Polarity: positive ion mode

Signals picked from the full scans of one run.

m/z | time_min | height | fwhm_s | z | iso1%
321.958 | 1.17 | 6.7e1 | 5 | - | -
452.843 | 1.17 | 6.4e1 | 6 | - | -
328.958 | 1.17 | 5.4e1 | 4 | - | -
139.985 | 1.17 | 5.1e1 | 7 | - | -
288.917 | 1.17 | 3.5e1 | 7 | - | -
303.928 | 1.17 | 2.9e1 | 3 | - | -
186.979 | 1.18 | 8.9e1 | 8 | - | -
450.839 | 1.18 | 5.7e1 | 7 | - | -
234.955 | 1.18 | 5.5e1 | 6 | - | -
451.840 | 1.18 | 3.8e1 | 2 | - | -
161.965 | 1.18 | 2.5e1 | 8 | - | -
157.010 | 1.18 | 2.5e1 | 7 | - | -
238.946 | 1.18 | 7.9e1 | 8 | - | -
336.969 | 1.18 | 4.3e1 | 5 | - | -
377.854 | 1.18 | 3.9e1 | 8 | - | -
149.932 | 1.18 | 3.8e1 | 9 | - | -
298.082 | 1.18 | 3.5e1 | 39 | - | -
366.978 | 1.19 | 5.7e1 | 4 | - | -
378.841 | 1.19 | 2.4e1 | 12 | - | -
201.968 | 1.20 | 4.2e1 | 6 | - | -
183.964 | 1.20 | 3.8e1 | 6 | - | -
380.831 | 1.20 | 3.3e1 | 4 | - | -
368.964 | 1.22 | 2.6e1 | 5 | - | -
271.968 | 1.23 | 6.1e1 | 8 | - | -
142.960 | 1.23 | 3.6e1 | 22 | - | -
281.047 | 1.23 | 6.7e1 | 27 | - | -
280.955 | 1.24 | 2.5e1 | 3 | - | -
297.077 | 1.25 | 8.2e1 | 12 | - | -
154.963 | 1.25 | 4.9e1 | 12 | - | -
282.048 | 1.25 | 2.9e1 | 9 | - | -
160.948 | 1.25 | 2.8e1 | 5 | - | -
137.962 | 1.27 | 3.3e1 | 13 | - | -
385.840 | 1.27 | 3.1e1 | 7 | - | -
144.967 | 1.27 | 2.8e1 | 6 | - | -
310.973 | 1.27 | 2.7e1 | 4 | - | -
179.063 | 1.27 | 2.4e1 | 3 | - | -
114.956 | 1.28 | 9.4e1 | 21 | - | -
182.963 | 1.28 | 8.9e1 | 21 | - | -
172.980 | 1.28 | 3.9e1 | 5 | - | -
383.842 | 1.28 | 3.5e1 | 11 | - | -
341.814 | 1.28 | 2.7e1 | 7 | - | -
339.813 | 1.28 | 2.6e1 | 8 | - | -
342.813 | 1.28 | 2.5e1 | 7 | - | -
381.830 | 1.28 | 2.5e1 | 3 | - | -
308.968 | 1.29 | 3.3e1 | 14 | - | -
238.946 | 1.29 | 3.0e1 | 4 | - | -
183.953 | 1.29 | 2.9e1 | 5 | - | -
128.950 | 1.29 | 5.9e1 | 23 | - | -
336.968 | 1.29 | 2.8e1 | 4 | - | -
396.989 | 1.30 | 9.1e1 | 3 | - | -
281.050 | 1.30 | 6.9e1 | 5 | - | -
171.987 | 1.30 | 4.8e1 | 4 | - | -
223.063 | 1.30 | 4.4e1 | 16 | - | -
164.019 | 1.30 | 3.1e1 | 2 | - | -
145.046 | 1.30 | 3.1e1 | 3 | - | -
348.064 | 1.31 | 1.0e2 | 3 | - | -
277.028 | 1.31 | 1.0e2 | 4 | - | -
124.039 | 1.31 | 7.5e1 | 3 | - | -
243.970 | 1.31 | 6.0e1 | 9 | - | -
147.931 | 1.31 | 4.2e1 | 3 | - | -
299.073 | 1.31 | 2.7e1 | 8 | - | -
384.837 | 1.34 | 3.4e1 | 15 | - | -
158.960 | 1.35 | 8.7e1 | 16 | - | -
172.976 | 1.35 | 2.5e1 | 5 | - | -
178.988 | 1.37 | 2.8e1 | 11 | - | -
126.967 | 1.37 | 2.7e1 | 17 | - | -
383.838 | 1.38 | 3.5e1 | 16 | - | -
142.988 | 1.39 | 7.0e1 | 25 | - | -
204.966 | 1.40 | 3.5e1 | 3 | - | -
385.841 | 1.40 | 3.1e1 | 2 | - | -
236.945 | 1.40 | 2.8e1 | 3 | - | -
523.906 | 1.40 | 2.6e1 | 6 | - | -
133.031 | 1.41 | 7.8e1 | 9 | - | -
103.963 | 1.41 | 3.0e1 | 19 | - | -
380.833 | 1.41 | 2.9e1 | 6 | - | -
177.049 | 1.41 | 2.9e1 | 4 | - | -
311.085 | 1.42 | 3.3e1 | 4 | - | -
104.053 | 1.42 | 2.6e1 | 6 | - | -
431.863 | 1.42 | 2.5e1 | 4 | - | -
188.976 | 1.43 | 3.0e1 | 6 | - | -
521.895 | 1.43 | 2.8e1 | 11 | - | -
233.057 | 1.44 | 6.0e1 | 8 | - | -
251.066 | 1.44 | 5.6e1 | 7 | - | -
201.962 | 1.44 | 5.2e1 | 10 | - | -
116.952 | 1.44 | 4.0e1 | 10 | - | -
422.963 | 1.44 | 3.9e1 | 10 | - | -
340.077 | 1.45 | 1.0e2 | 8 | - | -
159.968 | 1.45 | 3.1e1 | 11 | - | -
161.967 | 1.45 | 2.6e1 | 8 | - | -
435.857 | 1.46 | 3.8e1 | 3 | - | -
521.908 | 1.46 | 3.5e1 | 7 | - | -
137.962 | 1.46 | 3.4e1 | 7 | - | -
157.977 | 1.46 | 2.7e1 | 6 | - | -
111.007 | 1.46 | 2.5e1 | 11 | - | -
356.066 | 1.46 | 2.4e1 | 7 | - | -
438.970 | 1.47 | 7.9e1 | 4 | - | -
664.112 | 1.47 | 5.9e1 | 4 | - | -
454.988 | 1.47 | 3.8e1 | 13 | - | -
296.957 | 1.47 | 3.8e1 | 8 | - | -
566.862 | 1.47 | 3.2e1 | 7 | - | -
444.972 | 1.47 | 3.2e1 | 7 | - | -
568.849 | 1.47 | 3.0e1 | 8 | 1 | 45
100.958 | 1.47 | 2.7e1 | 3 | - | -
433.964 | 1.47 | 2.7e1 | 5 | - | -
562.858 | 1.47 | 2.5e1 | 6 | - | -
129.018 | 1.48 | 1.0e2 | 9 | - | -
287.970 | 1.48 | 9.3e1 | 11 | - | -
438.977 | 1.48 | 7.2e1 | 5 | - | -
482.101 | 1.48 | 5.5e1 | 5 | - | -
290.977 | 1.48 | 4.6e1 | 7 | - | -
123.053 | 1.48 | 4.4e1 | 6 | - | -
230.984 | 1.48 | 3.5e1 | 7 | - | -
524.048 | 1.48 | 3.4e1 | 4 | - | -
157.010 | 1.48 | 3.1e1 | 4 | - | -
433.866 | 1.48 | 3.1e1 | 8 | - | -
393.980 | 1.49 | 1.0e2 | 6 | - | -
293.967 | 1.49 | 3.7e1 | 7 | - | -
426.973 | 1.49 | 3.4e1 | 10 | - | -
565.851 | 1.49 | 2.5e1 | 3 | - | -
138.999 | 1.50 | 7.6e1 | 11 | - | -
683.994 | 1.50 | 5.1e1 | 6 | - | -
100.507 | 1.50 | 4.5e1 | 14 | - | -
204.961 | 1.50 | 4.3e1 | 4 | - | -
185.979 | 1.50 | 4.1e1 | 4 | - | -
443.983 | 1.51 | 7.4e1 | 7 | - | -
188.979 | 1.51 | 2.4e1 | 4 | - | -
435.862 | 1.51 | 3.9e1 | 10 | - | -
486.967 | 1.51 | 3.3e1 | 4 | - | -
464.953 | 1.53 | 4.5e1 | 4 | - | -
453.020 | 1.54 | 3.2e1 | 4 | - | -
454.993 | 1.54 | 2.5e1 | 6 | - | -
385.843 | 1.54 | 2.3e1 | 4 | - | -
682.982 | 1.55 | 8.2e1 | 10 | - | -
393.998 | 1.55 | 5.4e1 | 4 | - | -
413.009 | 1.55 | 4.8e1 | 4 | - | -
700.022 | 1.55 | 2.6e1 | 8 | - | -
416.009 | 1.56 | 1.0e2 | 6 | - | -
851.055 | 1.56 | 6.3e1 | 5 | - | -
465.963 | 1.56 | 5.8e1 | 6 | - | -
688.998 | 1.56 | 5.8e1 | 9 | - | -
145.047 | 1.56 | 4.8e1 | 7 | - | -
853.055 | 1.56 | 4.7e1 | 3 | - | -
132.047 | 1.56 | 4.2e1 | 7 | - | -
954.991 | 1.56 | 3.8e1 | 4 | - | -
950.032 | 1.56 | 3.7e1 | 3 | - | -
223.065 | 1.56 | 3.7e1 | 5 | - | -
407.008 | 1.56 | 3.5e1 | 5 | - | -
972.962 | 1.56 | 9.2e1 | 5 | 1 | 33
706.005 | 1.56 | 7.0e1 | 5 | - | -
732.031 | 1.56 | 6.8e1 | 4 | 1 | 27
467.961 | 1.56 | 6.1e1 | 8 | - | -
935.006 | 1.56 | 4.7e1 | 6 | - | -
466.961 | 1.56 | 4.3e1 | 7 | - | -
489.977 | 1.56 | 3.9e1 | 6 | - | -
948.044 | 1.56 | 3.8e1 | 4 | - | -
498.955 | 1.56 | 3.5e1 | 7 | - | -
438.049 | 1.56 | 3.3e1 | 5 | - | -
128.048 | 1.56 | 3.3e1 | 6 | - | -
469.959 | 1.56 | 3.2e1 | 6 | - | -
409.008 | 1.56 | 3.2e1 | 6 | - | -
359.093 | 1.57 | 6.9e1 | 5 | - | -
928.009 | 1.57 | 6.5e1 | 5 | 1 | 62
532.965 | 1.57 | 5.4e1 | 7 | - | -
637.024 | 1.57 | 4.6e1 | 4 | - | -
953.005 | 1.57 | 4.5e1 | 4 | - | -
486.963 | 1.57 | 4.2e1 | 4 | - | -
114.038 | 1.57 | 4.1e1 | 6 | - | -
656.021 | 1.57 | 3.8e1 | 4 | - | -
744.931 | 1.57 | 3.7e1 | 4 | - | -
1423.987 | 1.57 | 3.5e1 | 4 | - | -
333.915 | 1.57 | 3.1e1 | 5 | - | -
707.998 | 1.57 | 3.0e1 | 6 | - | -
741.912 | 1.57 | 2.6e1 | 4 | - | -
684.984 | 1.57 | 2.5e1 | 4 | - | -
292.986 | 1.58 | 9.0e1 | 8 | - | -
443.989 | 1.58 | 5.1e1 | 3 | - | -
499.958 | 1.58 | 4.1e1 | 5 | - | -
179.041 | 1.58 | 3.7e1 | 3 | - | -
128.053 | 1.58 | 3.2e1 | 6 | - | -
127.037 | 1.58 | 2.6e1 | 11 | - | -
1058.914 | 1.58 | 2.5e1 | 3 | - | -
412.012 | 1.59 | 8.4e1 | 7 | - | -
253.960 | 1.59 | 6.5e1 | 6 | - | -
364.958 | 1.59 | 4.3e1 | 6 | - | -
184.017 | 1.59 | 4.3e1 | 6 | - | -
380.076 | 1.59 | 3.4e1 | 3 | - | -
460.017 | 1.59 | 3.4e1 | 6 | - | -
147.940 | 1.60 | 5.4e1 | 4 | - | -
639.853 | 1.60 | 3.4e1 | 4 | - | -
293.988 | 1.60 | 3.1e1 | 7 | - | -
317.984 | 1.60 | 2.9e1 | 5 | - | -
513.953 | 1.60 | 2.6e1 | 4 | - | -
281.048 | 1.61 | 5.0e1 | 18 | - | -
130.048 | 1.61 | 4.2e1 | 15 | - | -
450.838 | 1.62 | 5.3e1 | 6 | - | -
225.972 | 1.62 | 2.3e1 | 10 | - | -
149.025 | 1.62 | 2.3e1 | 3 | - | -
229.965 | 1.62 | 4.9e1 | 4 | - | -
449.843 | 1.62 | 4.3e1 | 7 | - | -
149.931 | 1.62 | 4.3e1 | 19 | - | -
